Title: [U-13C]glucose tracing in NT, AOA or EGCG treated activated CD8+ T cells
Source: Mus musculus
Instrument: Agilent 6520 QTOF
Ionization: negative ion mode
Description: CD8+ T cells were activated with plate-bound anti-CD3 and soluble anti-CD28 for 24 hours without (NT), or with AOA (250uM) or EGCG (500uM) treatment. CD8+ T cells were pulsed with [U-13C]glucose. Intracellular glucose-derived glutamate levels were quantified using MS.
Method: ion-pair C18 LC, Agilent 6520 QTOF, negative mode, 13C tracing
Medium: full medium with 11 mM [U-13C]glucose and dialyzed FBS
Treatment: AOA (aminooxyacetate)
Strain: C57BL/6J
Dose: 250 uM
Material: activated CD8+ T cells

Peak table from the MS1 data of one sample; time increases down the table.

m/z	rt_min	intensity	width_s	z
162.998	2.49	1.2e3	2	-
151.002	2.49	1.2e3	2	-
255.012	2.49	1.3e3	4	-
409.005	2.49	1.2e3	2	-
383.010	2.49	1.2e3	1	-
421.012	2.49	1.2e3	7	-
256.999	2.50	1.6e3	5	-
326.997	2.50	1.6e3	7	-
393.004	2.50	1.6e3	9	-
242.996	2.50	1.3e3	12	-
363.010	2.50	1.2e3	2	-
238.996	2.50	1.2e3	2	-
294.996	2.50	1.7e3	5	-
423.004	2.50	1.5e3	3	-
437.007	2.50	1.4e3	7	-
367.004	2.50	1.2e3	8	-
301.000	2.51	1.9e3	3	-
305.009	2.51	1.8e3	10	-
251.002	2.51	1.5e3	13	-
311.002	2.51	1.3e3	3	-
168.996	2.51	1.3e3	3	-
210.996	2.51	1.1e3	7	-
234.995	2.51	1.3e3	11	-
371.004	2.51	1.3e3	3	-
231.000	2.51	1.2e3	2	-
425.004	2.51	1.2e3	18	-
256.995	2.52	1.5e3	8	-
278.991	2.52	1.4e3	3	-
415.008	2.52	1.2e3	4	-
481.006	2.52	1.1e3	12	-
278.996	2.52	1.4e3	2	-
299.002	2.52	1.4e3	34	-
317.000	2.52	1.2e3	2	-
409.000	2.53	1.4e3	12	-
365.006	2.53	1.2e3	2	-
441.005	2.53	1.2e3	25	-
387.009	2.53	1.5e3	20	-
471.008	2.53	1.3e3	22	-
433.006	2.53	1.2e3	4	-
449.009	2.53	1.2e3	13	-
329.000	2.53	1.4e3	5	-
274.997	2.53	1.4e3	26	-
393.000	2.53	1.3e3	3	-
307.000	2.54	1.8e3	16	-
197.807	2.54	1.5e3	26	-
437.013	2.54	1.3e3	5	-
419.015	2.54	1.3e3	3	-
421.008	2.55	1.2e3	13	-
238.998	2.55	1.2e3	7	-
429.003	2.55	1.1e3	10	-
159.008	2.55	1.3e3	12	-
339.003	2.55	1.8e3	24	-
268.994	2.56	2.0e3	2	-
192.998	2.56	1.2e3	11	-
407.002	2.56	1.2e3	22	-
103.003	2.56	2.0e3	9	-
223.010	2.56	1.7e3	2	-
321.003	2.56	1.5e3	5	-
395.005	2.56	1.1e3	3	-
294.999	2.57	1.4e3	2	-
387.003	2.57	1.2e3	2	-
379.003	2.57	1.2e3	2	-
397.006	2.57	1.2e3	16	-
182.989	2.57	4.4e3	73	-
226.993	2.57	4.2e3	32	-
231.000	2.57	1.5e3	2	-
427.005	2.57	1.2e3	17	-
346.996	2.57	1.1e3	3	-
305.005	2.57	1.5e3	3	-
303.002	2.57	1.4e3	6	-
285.000	2.57	1.4e3	8	-
383.006	2.57	1.3e3	4	-
168.995	2.57	1.2e3	4	-
341.002	2.58	2.3e3	25	-
457.004	2.58	1.4e3	8	-
278.996	2.58	1.6e3	5	-
413.005	2.58	1.2e3	2	-
207.004	2.58	1.2e3	3	-
351.002	2.59	1.8e3	22	-
356.997	2.59	1.6e3	2	-
369.004	2.59	1.4e3	9	-
223.007	2.59	1.2e3	3	-
395.000	2.59	1.4e3	4	-
417.004	2.59	1.2e3	4	-
273.012	2.60	1.9e3	15	-
305.008	2.60	1.5e3	1	-
286.998	2.60	1.3e3	2	-
385.008	2.60	1.3e3	1	-
347.001	2.60	1.3e3	4	-
349.003	2.60	1.2e3	11	-
191.003	2.60	1.1e3	2	-
445.004	2.60	1.1e3	7	-
256.998	2.61	1.4e3	2	-
401.006	2.61	1.4e3	9	-
409.003	2.61	1.2e3	4	-
449.007	2.61	1.1e3	4	-
355.010	2.62	2.0e3	23	-
268.997	2.62	1.9e3	5	-
425.004	2.62	1.2e3	7	-
319.002	2.62	1.8e3	6	-
381.002	2.62	1.3e3	7	-
417.008	2.62	1.4e3	26	-
168.994	2.63	1.5e3	15	-
287.003	2.63	1.5e3	4	-
260.997	2.63	1.2e3	17	-
264.994	2.63	2.2e3	23	-
114.992	2.64	2.1e3	11	-
379.003	2.64	1.4e3	1	-
328.999	2.64	1.4e3	3	-
230.996	2.64	1.5e3	9	-
59.013	2.64	1.2e3	16	-
212.995	2.64	1.2e3	9	-
367.003	2.64	1.2e3	2	-
303.001	2.64	1.1e3	2	-
326.999	2.65	1.7e3	10	-
225.001	2.65	1.3e3	3	-
301.003	2.65	1.6e3	8	-
317.003	2.65	1.6e3	9	-
403.007	2.65	1.4e3	34	-
371.005	2.65	1.4e3	15	-
244.990	2.66	2.6e3	2	-
469.012	2.66	1.3e3	28	-
103.004	2.66	2.2e3	15	-
286.998	2.66	1.4e3	1	-
355.018	2.66	2.0e3	3	-
413.002	2.67	1.3e3	5	-
357.001	2.67	2.0e3	20	-
250.999	2.67	1.4e3	3	-
435.006	2.67	1.3e3	16	-
401.011	2.67	1.3e3	7	-
433.008	2.67	1.2e3	6	-
369.004	2.68	1.5e3	6	-
249.976	2.68	1.2e3	6	-
347.003	2.68	1.1e3	4	-
391.000	2.68	1.7e3	12	-
228.994	2.68	1.4e3	3	-
298.998	2.68	1.2e3	3	-
449.013	2.68	1.1e3	4	-
294.998	2.68	1.4e3	2	-
315.004	2.68	1.4e3	24	-
473.006	2.68	1.2e3	12	-
373.003	2.69	2.0e3	3	-
242.993	2.69	1.2e3	2	-
333.006	2.69	1.7e3	15	-
251.001	2.70	1.4e3	1	-
383.010	2.70	1.3e3	10	-
411.007	2.70	1.3e3	4	-
451.004	2.70	1.4e3	3	-
415.012	2.70	1.2e3	17	-
230.999	2.70	1.4e3	13	-
287.003	2.70	1.3e3	4	-
278.992	2.71	1.7e3	15	-
344.999	2.71	1.5e3	17	-
191.005	2.71	1.4e3	9	-
389.002	2.71	1.4e3	13	-
280.996	2.71	1.7e3	4	-
380.998	2.71	1.4e3	3	-
409.004	2.71	1.2e3	4	-
255.006	2.71	1.2e3	3	-
471.008	2.71	1.2e3	7	-
281.001	2.72	1.6e3	12	-
329.000	2.72	1.4e3	3	-
453.004	2.72	1.3e3	11	-
407.006	2.72	1.1e3	2	-
301.000	2.72	1.8e3	5	-
263.000	2.72	1.6e3	3	-
419.009	2.72	1.5e3	12	-
218.992	2.72	1.9e3	24	-
207.000	2.72	1.2e3	9	-
159.007	2.73	1.3e3	10	-
365.009	2.73	1.2e3	20	-
328.996	2.73	1.4e3	5	-
335.000	2.73	1.4e3	7	-
234.994	2.73	1.3e3	3	-
212.997	2.73	1.2e3	1	-
351.002	2.74	2.0e3	16	-
393.002	2.74	1.5e3	12	-
317.000	2.74	1.5e3	2	-
294.998	2.74	1.4e3	4	-
401.004	2.74	1.4e3	4	-
363.007	2.74	1.3e3	5	-
453.010	2.74	1.2e3	7	-
224.997	2.74	1.5e3	6	-
260.995	2.74	1.3e3	5	-
367.005	2.75	1.3e3	7	-
274.999	2.75	1.2e3	4	-
311.001	2.75	1.2e3	12	-
279.055	2.75	1.7e3	3	-
289.007	2.75	1.5e3	5	-
267.001	2.75	1.1e3	6	-
307.003	2.76	1.8e3	2	-
223.008	2.76	1.4e3	3	-
411.001	2.76	1.3e3	10	-
319.000	2.77	1.9e3	6	-
246.998	2.77	1.7e3	27	-
330.996	2.77	1.5e3	14	-
413.003	2.77	1.4e3	2	-
435.007	2.77	1.3e3	3	-
305.009	2.77	1.7e3	11	-
256.994	2.77	1.4e3	5	-
